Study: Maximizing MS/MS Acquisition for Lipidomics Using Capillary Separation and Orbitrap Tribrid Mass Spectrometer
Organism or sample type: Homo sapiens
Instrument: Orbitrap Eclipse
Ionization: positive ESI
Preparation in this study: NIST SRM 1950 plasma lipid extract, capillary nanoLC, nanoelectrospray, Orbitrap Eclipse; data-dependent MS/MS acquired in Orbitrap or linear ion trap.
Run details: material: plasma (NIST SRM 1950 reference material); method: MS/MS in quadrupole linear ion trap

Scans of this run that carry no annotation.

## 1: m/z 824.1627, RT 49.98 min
**Big peaks, above 20% of base peak** 102.059,123.160,201.065,202.134,468.849,525.846,547.077,552.946,584.871
**Mid-size peaks, 5-20%** 83.069,147.060,264.930,464.696,480.975,487.071,511.251,522.950,551.131,557.796,652.845,670.171,674.461

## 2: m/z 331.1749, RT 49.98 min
**Big peaks, above 20% of base peak** 99.021,229.050,271.016
**Mid-size peaks, 5-20%** 54.932,57.073,71.087,72.980,85.057,91.085,95.053,97.031,101.054,109.110,177.125,257.141,313.312
**Small peaks, below 5%** 83.107,102.056,107.961,149.926,261.086,313.953

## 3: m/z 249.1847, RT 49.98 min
**Big peaks, above 20% of base peak** 56.994,58.936,81.014,88.118,101.100,114.873,121.024,130.110,149.982,161.929,194.085,208.017,232.051
**Mid-size peaks, 5-20%** 54.947,58.038,118.929,133.109,152.044,158.970,161.057,204.218,206.008

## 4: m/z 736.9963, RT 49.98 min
**Big peaks, above 20% of base peak** 102.115,384.711,468.708,483.771,510.944,525.868,552.950,658.828
**Mid-size peaks, 5-20%** 73.940,88.058,103.090,356.765,398.729,426.782,441.902,483.037,558.014,584.759,585.098,619.780,645.000,719.012

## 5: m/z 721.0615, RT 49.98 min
**Big peaks, above 20% of base peak** 89.016,146.844,218.210,284.036,320.183,357.192,358.841,364.120,428.702,487.810,493.863,512.769,525.964,526.590,527.060,533.714,535.160,555.026,569.882,597.581,688.877,703.151

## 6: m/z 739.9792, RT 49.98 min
**Big peaks, above 20% of base peak** 184.064,381.705,401.215,409.705,451.814,467.281,493.898,508.329,508.840,517.610,522.920,535.978,617.942
**Mid-size peaks, 5-20%** 231.128,239.126,281.084,424.187,451.392,469.563,544.656,621.756,668.261

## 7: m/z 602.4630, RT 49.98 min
**Big peaks, above 20% of base peak** 81.060,102.134
**Mid-size peaks, 5-20%** 82.999,95.121,107.022,123.111,264.254,264.854,283.345,378.851,399.652,412.914,427.808,441.813,454.749,455.069,469.810,496.854,506.439,511.815,539.072,540.074

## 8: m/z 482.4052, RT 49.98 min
**Big peaks, above 20% of base peak** 56.970,71.019,88.013,89.113,99.050,133.115,136.970,142.020,142.967,283.097,422.331,447.223
**Mid-size peaks, 5-20%** 87.079,100.125,101.038,183.071,184.941,255.227,356.410,375.240,399.002,429.386

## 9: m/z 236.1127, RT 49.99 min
**Big peaks, above 20% of base peak** 57.006,57.977,95.047,102.084,140.979,180.068,218.971
**Mid-size peaks, 5-20%** 55.930,58.957,70.979,74.008,81.116,98.922,104.051,109.122,110.073,158.925,171.024,175.990,176.950,178.926,218.023

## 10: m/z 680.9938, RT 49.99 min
**Big peaks, above 20% of base peak** 167.043,224.859,239.189,295.122,299.007,369.122,388.981,402.823,429.241,429.984,470.970,472.542,473.317,475.165,487.846,514.823,515.246,529.843,530.712,556.888,588.797,663.223

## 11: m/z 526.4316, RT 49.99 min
**Big peaks, above 20% of base peak** 70.961,88.920,100.032,102.046,133.051,177.047,327.247
**Mid-size peaks, 5-20%** 81.065,111.144,123.034,183.919,225.146,283.055,284.746,285.152,302.197,326.219,334.739,406.652,454.257,466.336,509.487

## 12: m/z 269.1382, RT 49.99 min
**Big peaks, above 20% of base peak** 54.916,56.994,69.003,71.080,85.022,98.981,100.132,153.931,158.115,167.958,200.184
**Mid-size peaks, 5-20%** 55.923,58.913,81.017,86.880,111.122,125.046,189.105,196.062,210.055,223.866,235.183

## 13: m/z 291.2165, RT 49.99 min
**Big peaks, above 20% of base peak** 57.006,121.014,196.994
**Mid-size peaks, 5-20%** 58.954,71.089,81.036,83.023,95.099,96.951,105.022,107.123,109.144,122.975,132.976,147.153,149.054,161.122,179.048,202.942,213.145,221.027,273.111

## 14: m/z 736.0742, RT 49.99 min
**Big peaks, above 20% of base peak** 88.008,102.123
**Mid-size peaks, 5-20%** 74.068,103.092,383.728,398.801,425.872,467.974,482.872,509.953,524.929,551.951,620.830
**Small peaks, below 5%** 239.278,355.960,496.573,509.621,510.460,515.293,516.750,524.495,583.720

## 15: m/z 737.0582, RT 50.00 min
**Big peaks, above 20% of base peak** 74.032,384.777,398.736,426.831,441.942,468.852,510.957,525.873,552.923,619.994,658.714
**Mid-size peaks, 5-20%** 356.976,400.839,427.292,442.778,456.728,469.249,483.727,496.808,551.876,566.753,584.831

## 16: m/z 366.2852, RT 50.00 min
**Big peaks, above 20% of base peak** 56.983,88.123,101.057
**Mid-size peaks, 5-20%** 58.987,68.996,89.064,95.012,96.959,110.990,123.006,127.955,141.983,157.068,163.050,186.026,222.795,264.093,289.139,308.847,320.204,348.425,349.421

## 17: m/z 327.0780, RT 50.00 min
**Big peaks, above 20% of base peak** 221.028,224.996,238.945
**Mid-size peaks, 5-20%** 72.954,90.983,98.974,102.141,227.033
**Small peaks, below 5%** 57.002,68.945,88.115,95.094,137.033,153.039,153.979,201.168,234.053,243.176

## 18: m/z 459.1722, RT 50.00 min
**Big peaks, above 20% of base peak** 91.030,102.116,148.958,150.070,166.976,168.073,221.087,222.138,225.113,226.088,239.152,240.033,294.979,299.052,299.963,300.355,370.180,383.401
**Mid-size peaks, 5-20%** 72.925,158.901,221.769,383.062

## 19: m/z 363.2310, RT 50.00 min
**Big peaks, above 20% of base peak** 56.983,102.077,148.904
**Mid-size peaks, 5-20%** 250.961
**Small peaks, below 5%** 60.079,88.094,88.957,143.028,144.991,185.052,194.928,285.305,303.078

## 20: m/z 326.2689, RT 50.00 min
**Big peaks, above 20% of base peak** 56.939,58.962,242.039
**Mid-size peaks, 5-20%** 58.087,68.966,70.971,82.925,85.045,86.021,88.064,89.021,95.082,97.043,101.996,111.101,117.124,121.030,145.112,175.110,183.143,266.060,284.103

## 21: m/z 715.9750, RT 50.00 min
**Big peaks, above 20% of base peak** 123.051,357.287,384.847,385.737,400.731,426.797,427.716,428.103,442.763,453.867,469.789,483.813,498.380,510.746,511.532,511.934,515.758,543.666,565.868,579.830,580.177,607.042

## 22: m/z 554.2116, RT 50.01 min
**Big peaks, above 20% of base peak** 384.736,385.793,427.945,469.862
**Mid-size peaks, 5-20%** 221.150,223.040,225.069,227.092,240.133,355.077,356.800,357.105,357.937,426.682,427.037,453.310,511.881
**Small peaks, below 5%** 148.992,242.957,297.046,298.172,299.047

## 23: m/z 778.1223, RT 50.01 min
**Big peaks, above 20% of base peak** 87.978,102.091,384.829,385.655,387.000,483.903,485.472,485.775,498.081,512.700,513.008,516.770,528.045,539.050,544.778,545.202,548.794,555.048,580.968,607.949,717.866,718.194

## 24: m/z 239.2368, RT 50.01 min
**Big peaks, above 20% of base peak** 44.951,57.046,73.014,89.092,91.083,95.098,104.994,123.119,221.059
**Mid-size peaks, 5-20%** 58.974,70.946,80.996,83.097,121.086,125.004,133.002,137.167,161.025,162.958,179.074,197.007,211.083

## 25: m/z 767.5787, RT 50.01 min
**Big peaks, above 20% of base peak** 183.973
**Mid-size peaks, 5-20%** 80.985,86.006,121.063,184.964,234.017,285.089,441.074,469.535,485.067,496.736,612.636,634.336,676.407,749.327
**Small peaks, below 5%** 104.089,327.354,434.837,467.403,527.449,572.457,583.224

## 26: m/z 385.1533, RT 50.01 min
**Big peaks, above 20% of base peak** 148.949,167.086,221.173,225.111,227.062,241.202,298.933,301.196,358.656
**Mid-size peaks, 5-20%** 72.962,150.996,169.040,222.155,223.139,225.825,226.160,229.161,239.082,297.229,298.250,300.826,369.200

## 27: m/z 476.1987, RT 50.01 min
**Big peaks, above 20% of base peak** 73.023,88.022,102.100,141.991,148.939,221.099,222.074,223.125,225.111,225.964,227.032,239.132,241.022,295.971,296.979,298.192,300.009,301.088,302.022,356.167,371.122,372.176

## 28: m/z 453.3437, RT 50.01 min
**Big peaks, above 20% of base peak** 435.445,453.344
**Mid-size peaks, 5-20%** 102.139,209.199,210.079,226.166,336.207,417.371,434.983
**Small peaks, below 5%** 81.112,102.894,108.964,127.986,148.997,225.053,243.147,284.804,333.820,355.787,369.140,407.168,411.045

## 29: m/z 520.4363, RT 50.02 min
**Big peaks, above 20% of base peak** 88.088,104.028,183.996
**Mid-size peaks, 5-20%** 85.952,137.080,149.003,159.028,166.899,222.212,225.063,227.134,252.078,264.111,299.038,299.881,332.911,333.286,376.796,416.046,460.252,502.422
**Small peaks, below 5%** 503.782

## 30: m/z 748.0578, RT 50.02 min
**Big peaks, above 20% of base peak** 88.088,102.061
**Mid-size peaks, 5-20%** 440.939,473.759,494.756,508.486,512.768,515.693,624.902
**Small peaks, below 5%** 416.959,459.561,472.827,474.792,479.807,501.463,511.369,518.668,540.771,541.756,564.915,618.876,704.045

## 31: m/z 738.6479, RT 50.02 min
**Big peaks, above 20% of base peak** 184.029
**Mid-size peaks, 5-20%** 102.119,184.960,465.825,492.885
**Small peaks, below 5%** 85.916,330.799,424.320,465.498,474.223,475.292,521.857,528.737,529.173,547.867,550.639,559.326,617.157,619.608,652.815,721.330

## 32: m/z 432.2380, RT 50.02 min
**Big peaks, above 20% of base peak** 102.100,119.104,135.056
**Mid-size peaks, 5-20%** 59.948,73.004,73.886,88.104,99.006,107.110,129.097,168.022,182.776,190.926,192.962,271.289,315.950,345.820,355.821,414.367
**Small peaks, below 5%** 275.234,343.941,358.112

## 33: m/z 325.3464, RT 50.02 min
**Big peaks, above 20% of base peak** 56.952,69.083,82.960
**Mid-size peaks, 5-20%** 54.892,80.993,83.896,95.033,101.914,105.134,110.997,123.006,124.941,143.084,188.983,199.144,201.193,208.123,209.078,215.089,223.066,264.989,307.147

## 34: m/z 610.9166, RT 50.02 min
**Big peaks, above 20% of base peak** 299.895,355.107,356.091,468.807
**Mid-size peaks, 5-20%** 72.940,91.076,148.932,221.117,239.154,240.150,284.926,286.208,298.942,356.999,378.727,401.953,415.913,420.006,426.697,483.792,510.972,543.030

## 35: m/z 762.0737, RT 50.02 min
**Big peaks, above 20% of base peak** 88.063,166.927,184.130,185.927,428.229,476.256,507.057,525.036,620.612
**Mid-size peaks, 5-20%** 148.996,185.156,201.947,223.191,241.881,282.997,357.017,360.831,415.109,416.884,429.892,431.345,585.663

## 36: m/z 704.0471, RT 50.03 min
**Big peaks, above 20% of base peak** 184.068,384.772,426.798,468.727,469.060,510.691,525.094,525.867,552.903,578.004,585.077
**Mid-size peaks, 5-20%** 326.702,342.023,357.101,427.734,441.666,442.756,524.289,553.210,584.759,620.044,620.867

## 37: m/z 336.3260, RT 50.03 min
**Big peaks, above 20% of base peak** 57.022,57.943,68.941,70.917,73.948,83.070,95.045,99.946,100.910,108.957,120.883,121.913,141.921,149.173,151.200,166.082,290.105,300.075,308.146,318.317,318.998
**Mid-size peaks, 5-20%** 234.164

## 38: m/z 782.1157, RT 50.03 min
**Big peaks, above 20% of base peak** 88.067,184.088
**Mid-size peaks, 5-20%** 510.974,553.004,584.938
**Small peaks, below 5%** 86.051,124.956,426.928,469.024,484.782,525.918,553.554,599.598

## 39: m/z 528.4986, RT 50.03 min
**Big peaks, above 20% of base peak** 103.132,104.074,184.076
**Mid-size peaks, 5-20%** 59.955,86.087,88.105,202.055,511.428
**Small peaks, below 5%** 84.076,121.031,168.088,209.049,210.098,273.201,382.447,387.328,399.998,403.440,414.143,436.694,456.142,485.370

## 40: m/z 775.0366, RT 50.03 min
**Big peaks, above 20% of base peak** 314.323,315.284,383.809,425.753,467.787,482.841,509.972,513.834,541.889,551.960,577.913,604.965,714.966
**Mid-size peaks, 5-20%** 355.744,440.862,471.916,483.245,508.768,526.031,536.983,540.966,563.030

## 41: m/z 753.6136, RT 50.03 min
**Big peaks, above 20% of base peak** 184.081,185.098,186.093
**Mid-size peaks, 5-20%** 533.260
**Small peaks, below 5%** 87.998,102.038,356.803,377.239,382.741,396.973,398.797,424.981,509.309,550.970,570.547

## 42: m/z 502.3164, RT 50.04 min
**Big peaks, above 20% of base peak** 88.056
**Mid-size peaks, 5-20%** 74.057,361.184
**Small peaks, below 5%** 62.024,69.007,70.964,88.902,119.103,127.027,156.106,246.020,247.125,279.867,295.216,359.144,362.239,431.374,443.387,466.250,485.265

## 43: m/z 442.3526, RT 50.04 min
**Big peaks, above 20% of base peak** 59.089,88.072,99.021,102.130
**Mid-size peaks, 5-20%** 59.983,71.035,99.988,117.080,203.912,323.107,353.272,356.882,424.193
**Small peaks, below 5%** 81.078,89.028,158.873,182.110,232.990,306.314,372.951,401.351,425.415

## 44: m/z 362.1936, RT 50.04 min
**Big peaks, above 20% of base peak** 88.099,99.036,128.961,283.312,301.250,320.037,334.265,344.141,345.201
**Mid-size peaks, 5-20%** 56.911,94.994,165.087,181.171,184.944,199.143,213.020,231.977,250.253,255.951,291.915,299.087,316.073

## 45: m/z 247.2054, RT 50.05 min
**Big peaks, above 20% of base peak** 54.984,56.989,58.893,69.047,81.029,83.011,85.058,94.960,101.028,109.131,116.028,118.989,121.017,135.040,145.085,158.942,173.113,177.152,187.059,191.222,200.983,229.291

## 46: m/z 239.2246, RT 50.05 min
**Big peaks, above 20% of base peak** 56.917,73.048,89.088,91.007,102.114,105.045,123.130,221.051
**Mid-size peaks, 5-20%** 54.935,58.975,66.975,81.085,95.067,109.040,119.081,121.153,133.055,150.970,163.049,165.096,178.944,211.118

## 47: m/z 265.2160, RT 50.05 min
**Big peaks, above 20% of base peak** 56.935,95.107,135.063,177.110,265.218
**Mid-size peaks, 5-20%** 59.055,68.911,71.002,80.986,83.057,93.100,107.029,108.919,121.091,123.122,149.083,151.124,159.137,162.907,209.193,223.236,228.939

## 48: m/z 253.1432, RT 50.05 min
**Big peaks, above 20% of base peak** 69.062,81.058,95.003,97.008,98.996,107.071,109.084,121.153,123.112,141.026,179.107,197.142,228.955
**Mid-size peaks, 5-20%** 66.945,70.982,83.000,85.026,104.946,137.072,151.020,207.138,225.077

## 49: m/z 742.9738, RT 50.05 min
**Big peaks, above 20% of base peak** 495.868,510.770,537.945,619.939
**Mid-size peaks, 5-20%** 383.664,411.850,426.162,426.687,427.872,440.838,453.464,453.901,468.084,468.557,482.901,497.946,509.792,510.454,511.073,536.795,577.919,620.432

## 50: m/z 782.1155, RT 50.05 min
**Big peaks, above 20% of base peak** 88.052,184.135
**Mid-size peaks, 5-20%** 185.090,427.716,468.913,510.790,526.846,553.938,554.292,586.000
**Small peaks, below 5%** 101.984,103.101,357.787,442.046,442.652,469.829,511.904,512.262,525.830,552.761,553.072,585.676

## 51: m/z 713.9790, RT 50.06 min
**Big peaks, above 20% of base peak** 354.778,382.762,424.776,439.673,466.718,467.053,481.918,508.913,512.930,513.493,534.810,576.923,603.948
**Mid-size peaks, 5-20%** 396.919,397.699,398.039,398.731,470.886,508.435,519.733,520.073,540.809

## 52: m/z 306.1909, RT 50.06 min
**Big peaks, above 20% of base peak** 88.110,99.021
**Mid-size peaks, 5-20%** 56.951,72.948,87.086,120.934,227.094,264.151
**Small peaks, below 5%** 68.935,70.014,89.107,111.094,115.138,143.123,145.101,147.906,164.027,178.151,227.891,229.110,243.218,271.089

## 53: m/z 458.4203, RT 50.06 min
**Big peaks, above 20% of base peak** 74.066,88.099,102.035,127.029,199.215,202.964
**Mid-size peaks, 5-20%** 99.927,103.085,109.058,121.108,134.992,138.910,142.125,181.063,202.149,212.949,308.088,311.236,315.054,349.324,358.692,412.872

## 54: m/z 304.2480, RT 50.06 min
**Big peaks, above 20% of base peak** 69.040,111.065
**Mid-size peaks, 5-20%** 80.988,83.054,88.016,99.077,113.082,143.065,160.075,215.104
**Small peaks, below 5%** 58.031,71.049,72.991,132.903,142.173,176.129,190.863,197.887,199.145,275.212,276.018,287.137

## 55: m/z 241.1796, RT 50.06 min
**Big peaks, above 20% of base peak** 54.899,56.954,67.058,81.091,83.006,95.117,97.068,102.108,104.913,110.991,113.967,121.063,123.107,184.876,185.216,213.069,223.097
**Mid-size peaks, 5-20%** 71.079,93.123,109.118,140.954,162.805

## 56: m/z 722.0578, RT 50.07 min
**Big peaks, above 20% of base peak** 88.070
**Mid-size peaks, 5-20%** 137.037,193.154,257.061,453.063,464.497,491.139,513.691,528.978,552.880
**Small peaks, below 5%** 130.992,334.305,337.936,410.992,470.554,502.143,509.666,526.551,527.061,540.313,593.291,597.026

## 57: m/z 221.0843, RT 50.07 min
**Big peaks, above 20% of base peak** 148.918
**Mid-size peaks, 5-20%** 72.917,75.036,91.104,93.011,121.002,209.013
**Small peaks, below 5%** 54.943,56.988,68.953,74.085,81.073,89.057,92.054,97.102,99.044,109.088,123.035,135.129,163.038,167.034,176.929

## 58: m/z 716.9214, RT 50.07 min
**Big peaks, above 20% of base peak** 384.797,385.924,426.755,468.946,469.867,484.666,511.923,515.799,522.783,564.943,580.054,607.076
**Mid-size peaks, 5-20%** 356.724,399.689,400.735,428.052,441.816,494.771,510.865,538.045,544.085,551.842

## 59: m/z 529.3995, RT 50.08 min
**Big peaks, above 20% of base peak** 102.080,104.088,184.008
**Mid-size peaks, 5-20%** 511.466
**Small peaks, below 5%** 59.978,86.101,88.906,125.077,148.993,211.045,258.166

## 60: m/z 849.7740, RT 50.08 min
**Big peaks, above 20% of base peak** 550.482,551.563,552.520,575.454,576.519,576.968,577.513,578.543
**Mid-size peaks, 5-20%** 93.069,95.062,107.066,108.892,184.155,211.189,549.433,549.940,600.316,604.275,613.207,781.817,796.535,832.784

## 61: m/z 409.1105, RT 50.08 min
**Big peaks, above 20% of base peak** 228.936,271.033
**Mid-size peaks, 5-20%** 101.009,246.957,289.160,333.227,352.962,354.752,391.146
**Small peaks, below 5%** 69.033,90.012,95.008,123.061,148.923,167.205,242.979,259.199,301.020,307.353,321.269,349.040,356.690

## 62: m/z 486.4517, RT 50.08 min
**Big peaks, above 20% of base peak** 59.029,59.974,88.022,100.979,358.941
**Mid-size peaks, 5-20%** 100.116,121.067,183.026,184.081,212.749,259.067,281.048,284.997,334.829,356.807,360.062,374.050,386.065,402.651,412.181,427.199,445.044

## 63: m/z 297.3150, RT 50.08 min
**Big peaks, above 20% of base peak** 54.897,72.987,81.045,225.055,226.099,226.990
**Mid-size peaks, 5-20%** 68.977,82.988,87.106,91.007,93.087,95.036,111.062,122.993,125.070,126.962,132.982,180.985,199.123,228.940,281.082,283.047
